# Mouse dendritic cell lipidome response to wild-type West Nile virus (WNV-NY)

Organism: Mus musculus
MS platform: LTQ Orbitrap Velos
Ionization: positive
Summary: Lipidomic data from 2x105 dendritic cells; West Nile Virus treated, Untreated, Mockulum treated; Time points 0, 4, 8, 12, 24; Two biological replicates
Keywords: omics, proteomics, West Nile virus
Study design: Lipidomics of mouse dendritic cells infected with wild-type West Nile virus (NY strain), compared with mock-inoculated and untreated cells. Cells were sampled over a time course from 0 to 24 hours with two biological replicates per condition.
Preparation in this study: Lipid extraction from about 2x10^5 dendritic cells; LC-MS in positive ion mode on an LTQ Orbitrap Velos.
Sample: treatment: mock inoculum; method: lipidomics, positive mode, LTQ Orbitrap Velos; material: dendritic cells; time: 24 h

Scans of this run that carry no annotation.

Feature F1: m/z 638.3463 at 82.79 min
621.4366[193] / 620.6461[73] / 619.5110[10] / 603.5845[15] / 583.2513[52] / 582.2755[1000] / 581.2476[152] / 578.4355[12] / 526.1802[30] / 339.3380[10]

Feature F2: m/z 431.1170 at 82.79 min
413.0812[140] / 361.0295[40] / 320.9222[27] / 316.9280[51] / 311.2942[18] / 210.9520[114] / 208.9552[231] / 195.0385[18] / 172.9773[17] / 98.9853[1000]

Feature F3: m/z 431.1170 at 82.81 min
414.2550[132] / 413.3305[375] / 412.5062[132] / 389.4277[28] / 387.2098[19] / 375.2713[229] / 371.2311[38] / 370.4198[16] / 361.1708[25] / 343.0339[155] / 341.0934[33] / 321.9954[29] / 320.9716[1000] / 320.0815[33] / 318.9610[530] / 295.2145[18] / 237.0828[504] / 211.0057[29] / 209.0053[121] / 195.1453[17] / 191.1901[19] / 141.1564[28]

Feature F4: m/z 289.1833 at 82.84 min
275.2339[46] / 270.2845[81] / 255.3149[54] / 239.2318[45] / 229.0350[55] / 190.9842[87] / 179.0732[75] / 177.0697[89] / 175.9300[53] / 174.9164[1000] / 172.9735[705] / 163.9461[44] / 162.9736[52] / 144.9418[171] / 132.9051[130] / 125.0006[92] / 121.0294[128] / 116.9103[268] / 107.0915[57] / 106.0874[213] / 98.9856[143] / 92.0034[47]

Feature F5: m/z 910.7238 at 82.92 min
892.9423[1000] / 878.7028[60] / 866.7299[100] / 852.9442[320] / 850.7706[202] / 836.3453[132] / 833.7683[446] / 826.0382[249] / 770.6202[99] / 690.9791[151] / 656.8303[213] / 638.8613[73] / 630.4838[72] / 626.1830[66] / 608.7939[67] / 608.0217[396] / 507.6721[211] / 490.4321[165] / 443.4048[167] / 247.1984[114]

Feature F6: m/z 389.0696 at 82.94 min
373.7007[31] / 372.2731[748] / 371.3246[1000] / 369.0716[34] / 353.3520[49] / 347.2852[98] / 330.2542[107] / 329.2243[43] / 316.1635[31] / 297.1948[43] / 277.2001[50] / 259.3001[42] / 249.2756[33] / 247.1532[28] / 243.2642[29] / 241.3015[36] / 203.1064[30] / 195.0691[51] / 171.1127[34] / 157.1105[32] / 153.1128[46] / 137.0629[128]

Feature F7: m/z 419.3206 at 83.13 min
409.1476[39] / 402.4075[54] / 401.3340[532] / 384.4610[38] / 383.3412[110] / 369.3630[44] / 363.1389[77] / 361.1328[44] / 360.2391[57] / 359.2649[48] / 293.1624[402] / 289.2173[141] / 275.0884[1000] / 273.3118[47] / 261.1621[155] / 197.2087[39] / 167.0971[81] / 165.0249[41] / 148.9483[467] / 141.1239[177] / 127.1040[644] / 99.1307[43]

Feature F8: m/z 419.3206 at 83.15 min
402.3561[71] / 401.3626[464] / 375.3145[66] / 373.3904[68] / 363.4424[47] / 359.3123[47] / 345.2762[47] / 307.2435[58] / 293.2059[375] / 289.2010[75] / 279.1597[74] / 275.7204[48] / 275.0876[1000] / 273.3009[44] / 261.2358[143] / 246.9927[49] / 234.2045[45] / 167.2107[72] / 149.0766[331] / 141.1617[126] / 127.0575[709] / 107.0811[57]

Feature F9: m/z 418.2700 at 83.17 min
409.9779[115] / 401.4140[664] / 400.3147[1000] / 390.3893[257] / 382.3366[126] / 376.3578[217] / 364.7729[151] / 362.1533[580] / 361.2244[177] / 360.3534[185] / 358.3159[285] / 331.1711[109] / 305.2433[118] / 251.1494[536] / 246.0074[140] / 237.1430[364] / 233.2326[135] / 191.0169[106] / 182.1494[191] / 165.9930[202] / 165.0289[305] / 117.0911[213]

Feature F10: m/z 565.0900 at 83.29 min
556.8583[41] / 548.3534[195] / 547.5962[417] / 546.5596[99] / 519.5617[37] / 509.2432[1000] / 505.4978[60] / 453.1533[109] / 371.0572[864] / 335.1808[147] / 327.3552[112] / 310.3393[147] / 309.2831[552] / 299.3079[179] / 282.2980[62] / 281.2641[430] / 279.0966[48] / 271.2280[88] / 241.2494[59] / 239.2195[37] / 235.2412[41] / 215.1425[42]

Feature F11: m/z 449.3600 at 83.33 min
433.2235[27] / 432.2820[103] / 431.3954[393] / 414.0249[31] / 403.2558[38] / 393.1552[51] / 389.4533[154] / 337.2275[47] / 309.1360[640] / 308.1604[339] / 306.9641[116] / 305.2770[39] / 291.1837[846] / 290.1993[1000] / 289.2201[511] / 167.0825[36] / 150.1383[73] / 149.0676[77] / 142.1218[653] / 141.0636[968] / 99.0929[254] / 86.1001[188]

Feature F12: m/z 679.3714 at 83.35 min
662.6657[557] / 661.7429[1000] / 650.0989[123] / 645.6783[110] / 644.6015[205] / 621.6765[108] / 619.7072[153] / 590.9075[88] / 551.5093[118] / 529.3834[87] / 513.7407[176] / 510.4811[83] / 491.6501[71] / 485.5897[96] / 431.0062[96] / 397.8607[74] / 353.8265[82] / 337.1294[83] / 332.2291[79] / 318.3346[106] / 279.1124[112] / 168.1791[102]

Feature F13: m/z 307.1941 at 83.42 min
304.1437[86] / 289.2416[70] / 213.0573[361] / 207.1699[67] / 183.7797[72] / 149.0249[870] / 123.0822[72] / 121.1039[65] / 121.0297[1000]

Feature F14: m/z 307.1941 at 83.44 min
290.1339[132] / 289.2367[609] / 279.3094[86] / 275.1730[29] / 272.1313[61] / 271.2360[45] / 265.1993[24] / 263.0438[27] / 257.2951[22] / 251.1147[50] / 249.1282[40] / 247.1505[56] / 246.1775[40] / 237.2043[43] / 225.2137[37] / 215.1833[39] / 195.0377[43] / 191.0190[21] / 166.9957[447] / 151.1914[24] / 149.0648[1000] / 85.0551[327]

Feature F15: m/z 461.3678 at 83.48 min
444.2910[28] / 443.4611[118] / 425.1949[22] / 419.3040[42] / 407.9039[29] / 401.3896[43] / 363.1187[17] / 349.3152[19] / 321.2234[339] / 307.1931[491] / 303.1039[844] / 302.2466[84] / 295.3554[26] / 289.2003[1000] / 219.2304[16] / 166.8821[35] / 155.0954[477] / 148.9079[140] / 141.1454[773] / 113.1086[99] / 99.0748[390] / 97.1356[26]

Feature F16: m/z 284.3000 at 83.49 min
267.2243[1000] / 266.1968[657] / 249.2250[515] / 248.2171[257] / 242.3076[24] / 228.2700[34] / 224.2067[52] / 193.2160[34] / 182.1725[24] / 178.0956[26] / 172.1936[47] / 164.1431[34] / 158.1506[77] / 156.1382[32] / 152.1136[29] / 151.1365[23] / 150.1457[32] / 129.1178[41] / 124.0442[27] / 116.1230[24] / 111.1453[30] / 81.0396[23]

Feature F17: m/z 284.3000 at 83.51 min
268.1590[18] / 267.2767[1000] / 266.2845[610] / 256.3100[78] / 249.2831[473] / 248.2863[262] / 224.2353[41] / 213.2709[20] / 193.2324[34] / 186.2355[35] / 185.2060[31] / 177.2188[17] / 167.2090[15] / 166.1227[23] / 163.1999[19] / 157.2044[17] / 152.1504[26] / 140.1791[21] / 138.0785[19] / 137.1763[22] / 127.1630[25] / 110.1395[15]

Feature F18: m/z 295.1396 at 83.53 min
278.1900[108] / 277.1566[1000] / 267.2056[141] / 263.2144[83] / 259.2472[85] / 253.0897[85] / 252.2082[39] / 250.1779[34] / 249.1926[69] / 239.0529[130] / 237.1671[206] / 235.0356[273] / 234.2973[39] / 229.1540[38] / 221.1599[48] / 215.1827[42] / 213.1480[45] / 207.1005[48] / 183.0669[65] / 181.1476[40] / 165.0370[39] / 159.1506[38]

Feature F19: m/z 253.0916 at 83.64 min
236.2107[98] / 235.1443[494] / 225.2640[27] / 221.1843[76] / 217.2561[143] / 212.1494[44] / 211.0815[772] / 197.1366[147] / 196.2447[39] / 195.1245[303] / 193.9398[51] / 193.0491[1000] / 191.2105[45] / 184.1255[26] / 183.0971[91] / 177.0737[65] / 175.0537[41] / 168.9325[133] / 151.0662[125] / 125.1202[51] / 123.1334[64] / 113.0620[27]

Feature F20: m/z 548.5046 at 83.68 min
539.4604[115] / 531.9745[380] / 531.2818[1000] / 530.5547[795] / 521.6062[82] / 514.4913[97] / 512.5393[104] / 506.7559[71] / 500.3532[136] / 490.4239[62] / 488.4011[170] / 475.4472[370] / 450.8650[106] / 436.4580[67] / 435.6949[107] / 434.3200[87] / 312.2908[253] / 311.2214[428] / 293.8482[86] / 280.2558[105] / 199.1734[111] / 155.0802[84]

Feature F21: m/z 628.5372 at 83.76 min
611.6112[1000] / 610.5657[612] / 593.3610[229] / 587.0435[110] / 586.2885[87] / 584.5312[84] / 575.6755[118] / 571.0142[196] / 569.7858[83] / 568.6969[95] / 555.4584[87] / 542.9879[104] / 495.6063[96] / 480.5616[128] / 439.3520[94] / 411.4762[222] / 402.2346[116] / 383.3369[173] / 377.3211[83] / 355.4215[275] / 344.2173[214] / 324.3141[80]

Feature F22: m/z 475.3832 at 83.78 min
458.3994[206] / 457.3850[1000] / 440.2646[107] / 431.3810[78] / 419.5085[88] / 415.0529[154] / 363.2920[111] / 349.0978[88] / 335.2635[197] / 321.1698[378] / 317.3262[310] / 316.0759[74] / 307.2038[342] / 303.1624[111] / 289.1398[624] / 270.1316[76] / 239.0443[186] / 238.0107[76] / 237.1161[87] / 155.1511[114] / 141.1320[352] / 113.1019[113]

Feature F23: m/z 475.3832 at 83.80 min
466.4298[114] / 458.4369[574] / 457.4973[1000] / 447.4317[115] / 443.1838[230] / 419.3428[197] / 417.2638[307] / 415.1843[360] / 401.3145[198] / 335.2806[427] / 321.2863[207] / 317.2601[573] / 316.0642[119] / 307.3141[377] / 303.2239[235] / 289.1584[758] / 285.2931[149] / 169.2073[313] / 155.1831[115] / 149.0276[131] / 141.1185[414] / 85.1124[447]

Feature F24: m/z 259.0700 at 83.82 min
242.1265[340] / 241.2469[815] / 231.2542[280] / 223.1791[234] / 217.1215[1000] / 214.2138[87] / 199.9973[207] / 198.9110[186] / 175.1751[543] / 171.1688[309] / 169.1144[169] / 163.1038[179] / 150.1622[78] / 149.0381[319] / 147.1224[516] / 143.1847[79] / 129.0653[105] / 124.0978[93] / 121.0381[144] / 117.0523[83] / 113.1175[108]

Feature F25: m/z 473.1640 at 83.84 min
434.8997[43] / 393.4675[55] / 371.8857[46] / 263.1405[50] / 237.0862[388] / 219.1282[48] / 195.0384[1000] / 187.7888[40] / 116.9692[201] / 97.1001[43]

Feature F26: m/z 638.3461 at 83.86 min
582.2523[1000] / 581.2505[134] / 529.8301[12] / 526.1898[255] / 525.1851[80] / 517.2293[10] / 470.1266[22] / 413.7473[11] / 394.0948[75] / 393.0911[89] / 337.0272[42] / 301.6843[14] / 283.2661[17] / 181.9957[11] / 171.8465[11] / 168.8017[11]

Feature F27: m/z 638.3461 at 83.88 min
621.4857[155] / 620.7174[59] / 603.5444[19] / 583.4369[41] / 582.3307[1000] / 581.3442[153] / 526.3810[41]

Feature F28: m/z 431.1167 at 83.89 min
422.2189[15] / 413.0811[325] / 409.7994[18] / 361.1161[19] / 361.0309[80] / 359.0402[18] / 347.2505[15] / 330.9825[16] / 318.9279[23] / 316.9286[107] / 311.2977[40] / 298.0395[19] / 272.2152[16] / 262.7220[18] / 249.2868[18] / 221.8051[21] / 210.9527[129] / 208.9557[236] / 195.0397[26] / 194.9982[19] / 194.2251[16] / 98.9854[1000]

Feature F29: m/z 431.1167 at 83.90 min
414.1508[227] / 413.2166[620] / 395.3999[25] / 375.2161[215] / 373.3201[27] / 371.2488[59] / 343.0872[99] / 342.1800[51] / 341.0716[33] / 321.8717[22] / 320.9202[1000] / 318.9032[441] / 307.3029[48] / 273.0115[25] / 263.0490[32] / 245.0610[26] / 237.0622[833] / 211.0331[56] / 209.0227[89] / 178.9186[36] / 165.1967[38] / 99.1019[26]

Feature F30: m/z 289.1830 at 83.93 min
270.7142[40] / 270.2838[55] / 229.0365[60] / 181.9422[37] / 179.0730[64] / 175.9309[59] / 174.9165[1000] / 172.9734[636] / 162.9752[107] / 161.1073[50] / 144.9415[122] / 133.8641[44] / 132.9049[107] / 121.1013[44] / 121.0299[155] / 116.9102[425] / 107.0907[54] / 106.0877[195] / 98.9854[122]

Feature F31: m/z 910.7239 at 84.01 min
893.6538[380] / 892.8375[1000] / 880.7289[262] / 868.5144[198] / 850.5125[129] / 841.0012[195] / 817.2920[182] / 748.8394[371] / 666.5861[115] / 665.6239[125] / 658.3640[167] / 628.5458[154] / 626.7686[117] / 617.5389[272] / 608.8325[241] / 591.5316[228] / 555.4364[100] / 542.6337[150] / 526.1148[197] / 320.2532[114] / 305.1852[216] / 209.1033[172]

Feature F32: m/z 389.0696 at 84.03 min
372.3325[454] / 371.2958[1000] / 354.2703[64] / 346.9357[61] / 346.1989[102] / 344.2103[42] / 343.1179[84] / 342.4014[55] / 332.1451[70] / 331.1938[65] / 329.2950[72] / 311.1801[48] / 295.1610[51] / 259.1966[127] / 255.2664[52] / 251.0781[51] / 229.1034[40] / 221.1981[48] / 203.8233[55] / 194.9606[57] / 191.2302[39] / 136.8736[43]

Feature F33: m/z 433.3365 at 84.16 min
416.3991[65] / 415.2521[237] / 391.3615[25] / 377.1411[124] / 373.2075[44] / 345.0756[19] / 324.0600[27] / 322.8574[315] / 320.9350[384] / 318.9996[38] / 307.2357[298] / 293.2245[206] / 289.1016[1000] / 287.1854[28] / 275.2354[668] / 210.9792[29] / 167.0180[18] / 148.9708[333] / 141.0795[708] / 127.0513[634] / 99.1066[182] / 83.0848[26]

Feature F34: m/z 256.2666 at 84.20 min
239.1235[149] / 238.1648[1000] / 229.0176[56] / 228.2721[76] / 224.1833[39] / 221.2118[71] / 213.9673[55] / 213.0820[60] / 196.1913[149] / 192.0873[42] / 183.2177[68] / 181.0678[58] / 179.9944[195] / 166.0526[79] / 158.1438[101] / 142.1783[72] / 139.9864[53] / 137.1318[78] / 120.9361[53] / 116.1200[74] / 112.1302[56] / 103.0051[34]

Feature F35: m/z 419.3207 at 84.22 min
403.2203[46] / 402.2893[275] / 401.2938[466] / 377.1783[48] / 362.3729[40] / 361.2881[46] / 359.3062[61] / 307.2405[69] / 293.1903[389] / 289.1862[215] / 279.1514[66] / 275.2312[1000] / 261.2087[128] / 255.2815[57] / 247.3054[46] / 167.1104[76] / 149.0550[221] / 141.1362[112] / 137.0592[43] / 133.0470[42] / 127.1210[654] / 85.1043[289]

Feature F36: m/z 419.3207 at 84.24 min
419.3257[187] / 402.3813[107] / 401.3596[399] / 387.3481[50] / 383.1873[43] / 377.2447[68] / 375.4211[64] / 373.2946[42] / 363.2138[55] / 361.8648[41] / 335.3739[45] / 307.2002[50] / 293.1937[287] / 289.1461[105] / 287.1885[46] / 275.0970[1000] / 261.0575[247] / 251.1758[39] / 167.1133[61] / 148.9865[202] / 127.0686[658] / 113.1427[85]

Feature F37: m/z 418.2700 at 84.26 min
401.3076[1000] / 400.2955[982] / 383.2417[227] / 362.1570[728] / 361.3517[213] / 359.2643[104] / 341.2659[120] / 326.3885[121] / 321.1641[89] / 320.3489[133] / 306.2014[103] / 304.0891[82] / 300.3303[91] / 293.9964[136] / 272.3273[216] / 251.1234[274] / 237.0032[161] / 209.1145[114] / 194.1134[81] / 192.1787[108] / 191.0690[238] / 165.1255[151]

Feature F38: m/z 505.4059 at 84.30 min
488.3128[1000] / 487.4266[500] / 478.3542[96] / 469.4392[98] / 461.3014[42] / 447.3741[55] / 445.8856[56] / 445.2547[83] / 443.4607[39] / 441.3346[46] / 429.5072[40] / 412.2631[60] / 397.1315[63] / 387.2702[42] / 337.2211[50] / 311.1275[50] / 283.2729[47] / 281.1145[45] / 255.2329[58] / 217.2204[79] / 207.2640[55] / 174.1634[42]

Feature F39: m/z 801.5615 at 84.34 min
785.4017[11] / 784.6407[279] / 783.7528[143] / 782.7755[39] / 765.9901[13] / 741.7577[15] / 728.6141[74] / 727.8491[36] / 616.4182[12] / 573.6437[24] / 560.3873[40] / 545.6112[14] / 504.0878[20] / 431.1449[12] / 219.8070[24] / 219.1385[1000] / 203.1471[52] / 184.0837[19]

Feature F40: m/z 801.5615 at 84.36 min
784.3651[378] / 783.2004[36] / 765.4309[15] / 743.1288[26] / 728.4940[77] / 727.6483[24] / 672.1885[29] / 607.2622[16] / 573.6503[24] / 560.1398[51] / 557.4680[13] / 545.6452[19] / 504.2577[19] / 471.4407[13] / 448.1428[18] / 431.1060[26] / 369.6977[14] / 219.1445[1000] / 203.1293[106] / 184.0978[15]

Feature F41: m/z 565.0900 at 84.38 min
548.5081[95] / 547.6519[542] / 546.6730[168] / 509.9165[51] / 509.2867[1000] / 505.5466[76] / 504.5451[38] / 501.3800[37] / 453.1530[65] / 371.1176[992] / 335.1718[196] / 328.2262[48] / 327.3744[94] / 309.3640[500] / 299.2470[165] / 282.2603[180] / 281.2493[439] / 278.9475[66] / 271.1572[95] / 239.1688[51] / 223.1478[37] / 217.1828[38]

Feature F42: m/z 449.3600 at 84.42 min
434.2686[48] / 431.3817[298] / 413.6831[35] / 405.4155[47] / 393.1598[44] / 390.3811[28] / 389.3412[43] / 309.2491[439] / 308.1779[370] / 307.2552[107] / 291.1758[833] / 290.1797[1000] / 289.1075[378] / 253.2789[47] / 235.2664[26] / 167.1508[26] / 150.0525[45] / 149.0638[93] / 143.0498[174] / 142.0965[692] / 141.0651[738] / 86.1023[159]

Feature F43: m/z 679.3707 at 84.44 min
662.5952[1000] / 661.6172[663] / 652.6891[50] / 643.4423[169] / 637.8720[49] / 623.3067[79] / 621.5308[95] / 619.7504[64] / 603.4778[96] / 585.4910[48] / 581.4062[41] / 577.4601[38] / 553.4618[56] / 539.6050[104] / 536.5903[78] / 459.2469[45] / 448.2678[51] / 397.2714[49] / 331.1638[42] / 293.1608[44] / 233.1483[53] / 149.1189[49]

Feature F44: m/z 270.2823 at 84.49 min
253.1798[278] / 252.1554[1000] / 243.1010[35] / 242.2334[163] / 228.1066[76] / 225.1584[37] / 224.2793[71] / 212.2687[75] / 211.1995[201] / 210.1465[158] / 206.2387[74] / 197.1729[71] / 193.2092[55] / 160.1521[40] / 158.1821[610] / 157.1524[32] / 146.8207[33] / 144.0830[54] / 138.1015[70] / 133.0908[41] / 111.1205[43] / 97.1355[34]

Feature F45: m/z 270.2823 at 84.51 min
253.1814[508] / 252.1924[934] / 234.1912[138] / 229.1400[66] / 227.0670[52] / 224.2600[121] / 216.2725[36] / 215.1812[34] / 212.2634[182] / 210.1331[200] / 209.1093[93] / 200.7888[72] / 197.8863[64] / 197.0253[64] / 196.1650[103] / 194.1845[36] / 193.1107[44] / 176.1201[81] / 158.1758[1000] / 149.1572[34] / 119.0292[75] / 97.1197[99]

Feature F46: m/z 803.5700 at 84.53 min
786.7424[286] / 786.0491[750] / 785.2731[282] / 760.7336[94] / 756.5927[120] / 745.9412[274] / 741.8868[82] / 734.0042[85] / 729.5193[228] / 718.2577[92] / 709.3950[199] / 691.3732[110] / 642.6639[106] / 573.6633[96] / 561.1261[113] / 549.4445[103] / 547.5732[110] / 505.4314[93] / 367.3234[115] / 221.1736[203] / 220.2581[1000] / 219.1391[771]

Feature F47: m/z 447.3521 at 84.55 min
307.1668[391] / 289.9629[11] / 289.0928[1000] / 167.0405[11] / 148.9649[93] / 141.0334[686] / 99.0519[197]

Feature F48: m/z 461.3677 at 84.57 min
444.3557[39] / 443.3694[109] / 434.4411[25] / 429.3213[27] / 427.4107[16] / 425.2638[24] / 418.4377[18] / 403.2245[29] / 401.3483[38] / 321.2888[263] / 307.2108[427] / 303.1307[904] / 289.1003[1000] / 287.7416[37] / 286.7889[22] / 166.9957[40] / 155.0938[536] / 149.0438[128] / 141.1347[724] / 136.1281[19] / 99.0603[424] / 85.0892[406]

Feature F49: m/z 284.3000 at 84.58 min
267.2825[1000] / 266.2902[581] / 250.1080[24] / 249.2905[542] / 248.2981[235] / 247.2695[54] / 228.2727[38] / 224.1572[46] / 193.2271[15] / 185.2084[25] / 178.2105[30] / 170.1846[23] / 153.1545[24] / 149.1772[22] / 144.1637[19] / 142.1765[19] / 139.1604[26] / 138.1291[18] / 137.1656[20] / 136.1434[20] / 111.1490[14] / 83.0794[14]

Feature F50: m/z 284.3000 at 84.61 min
267.9067[28] / 267.2567[1000] / 266.2827[646] / 265.1836[33] / 256.3164[121] / 249.2460[584] / 248.2427[209] / 247.2691[59] / 242.2712[26] / 228.2794[24] / 199.1786[52] / 193.1348[22] / 184.2292[51] / 165.1993[39] / 152.1377[46] / 151.1971[28] / 137.1325[28] / 130.1336[32] / 128.1114[23] / 100.0502[25] / 99.1283[21] / 88.1058[39]

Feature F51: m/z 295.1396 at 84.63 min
278.2974[180] / 277.1870[1000] / 267.1620[72] / 259.1861[41] / 253.8650[44] / 253.1527[118] / 249.2765[94] / 239.2413[83] / 237.2105[320] / 235.2397[116] / 221.1505[47] / 219.0871[35] / 211.2621[30] / 207.1455[30] / 205.0966[31] / 197.1992[57] / 194.8391[37] / 193.0874[45] / 181.1433[36] / 139.1739[30] / 123.1090[59] / 110.9625[25]

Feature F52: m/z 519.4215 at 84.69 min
503.4020[98] / 502.5247[342] / 501.3782[1000] / 483.5505[80] / 460.2926[88] / 459.4419[74] / 392.9691[107] / 383.1920[71] / 379.2247[50] / 337.2607[51] / 333.2289[82] / 313.1948[55] / 311.3346[234] / 309.6830[44] / 283.2886[123] / 267.2990[57] / 265.2679[49] / 263.1747[49] / 255.3175[51] / 241.1818[51] / 205.1403[80] / 177.0370[45]

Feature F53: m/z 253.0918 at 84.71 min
235.1100[1000] / 212.0484[42] / 211.0331[566] / 193.0986[48] / 193.0208[54] / 193.0046[340] / 177.1043[51] / 175.0041[139] / 168.9858[892] / 160.9838[53] / 150.9748[120] / 150.9573[354] / 132.9642[734] / 126.9383[161] / 116.9691[754] / 112.9206[56] / 109.1029[80] / 108.9277[896] / 98.9855[98]

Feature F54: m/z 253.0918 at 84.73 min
236.2443[74] / 235.1578[755] / 225.2234[20] / 217.2748[100] / 212.0420[20] / 211.0698[720] / 207.2159[101] / 197.2243[103] / 195.1228[237] / 192.9897[1000] / 179.1575[31] / 177.0300[76] / 174.7977[32] / 169.0201[88] / 156.0463[22] / 153.1842[24] / 151.0920[71] / 147.1931[38] / 139.1663[21] / 137.1497[49] / 133.0802[21] / 123.1597[53]

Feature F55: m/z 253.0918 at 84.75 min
236.1925[143] / 235.1400[669] / 221.2474[17] / 218.1081[24] / 217.1752[173] / 210.9637[909] / 209.2029[22] / 207.1826[62] / 197.1390[29] / 196.0020[33] / 195.0239[329] / 193.8279[24] / 192.9672[1000] / 177.0530[54] / 174.9675[63] / 168.9743[139] / 165.1858[23] / 151.1023[152] / 146.9814[18] / 141.1731[27] / 138.0337[20] / 123.1109[16]

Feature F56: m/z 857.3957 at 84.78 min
839.8379[1000] / 838.7965[513] / 837.6173[483] / 821.8276[342] / 821.2175[153] / 814.2112[196] / 799.8239[183] / 792.8168[204] / 783.5339[187] / 753.5658[191] / 727.3872[234] / 701.4589[161] / 685.7318[265] / 628.5345[223] / 601.5776[468] / 600.7691[175] / 587.4702[164] / 575.6410[188] / 573.6956[325] / 441.4734[250] / 237.0837[305] / 195.0260[614]

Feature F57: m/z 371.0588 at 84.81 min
355.0534[239] / 354.0903[12] / 353.0147[188] / 329.7992[16] / 328.9799[1000] / 310.9707[91] / 294.9688[81] / 287.0440[17] / 268.9071[45] / 259.1579[75] / 241.2273[15] / 237.0588[19] / 203.1486[15] / 194.9790[189] / 161.0394[25] / 147.0391[17] / 128.9455[20]

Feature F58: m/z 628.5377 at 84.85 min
612.3609[151] / 611.4334[1000] / 610.5826[502] / 600.6558[135] / 592.7081[121] / 587.2181[154] / 571.5824[112] / 570.6465[138] / 569.1780[129] / 568.3391[169] / 523.6188[180] / 495.4280[148] / 439.8940[89] / 429.2791[83] / 427.2557[115] / 415.4122[81] / 383.3425[81] / 355.4310[123] / 344.2222[235] / 341.3467[142] / 336.1161[87] / 293.0799[95]

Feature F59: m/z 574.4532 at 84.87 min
558.0980[229] / 557.2990[685] / 556.4039[1000] / 539.3082[103] / 538.4426[139] / 531.3309[128] / 525.4064[75] / 516.5377[130] / 515.5627[78] / 514.3366[182] / 502.6085[73] / 477.5757[74] / 476.7493[72] / 447.3247[376] / 439.5122[83] / 434.2870[73] / 431.1396[79] / 384.1881[71] / 368.2827[101] / 318.3371[78] / 255.0714[86] / 128.0201[805]

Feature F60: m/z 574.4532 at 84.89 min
558.4291[92] / 557.4750[1000] / 556.4726[872] / 546.3973[104] / 543.4442[75] / 539.5504[268] / 538.6710[86] / 537.1415[95] / 533.4851[70] / 531.5321[94] / 515.5156[90] / 514.4141[257] / 497.6954[73] / 448.4463[87] / 447.3699[419] / 434.2538[107] / 433.1249[119] / 293.0745[210] / 292.2496[121] / 269.1449[73] / 198.9221[66] / 128.1372[882]

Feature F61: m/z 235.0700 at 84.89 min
235.0701[258] / 195.0378[14] / 193.0224[1000] / 175.0119[67] / 172.9964[11] / 170.9991[15] / 157.0009[386] / 132.9642[54] / 130.9848[23] / 128.9695[42] / 116.9692[29] / 114.9534[12] / 109.0061[14] / 108.9277[55]

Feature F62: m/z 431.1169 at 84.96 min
413.0809[284] / 374.8160[19] / 361.0300[40] / 316.9288[87] / 311.9778[16] / 311.2983[32] / 267.2420[16] / 237.0857[33] / 210.9521[104] / 209.9729[17] / 208.9556[233] / 195.0385[57] / 193.2104[22] / 131.9987[18] / 98.9853[1000]

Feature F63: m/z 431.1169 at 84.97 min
415.2205[37] / 414.1694[225] / 413.1939[1000] / 412.3632[107] / 375.2682[306] / 371.3458[123] / 343.2248[114] / 342.0905[34] / 329.3803[43] / 328.1017[33] / 320.9611[916] / 320.0924[102] / 319.0128[475] / 299.0867[37] / 289.0887[58] / 237.0864[965] / 211.1662[41] / 209.0210[118] / 141.0834[30] / 125.0933[33] / 123.1006[53] / 98.9959[29]
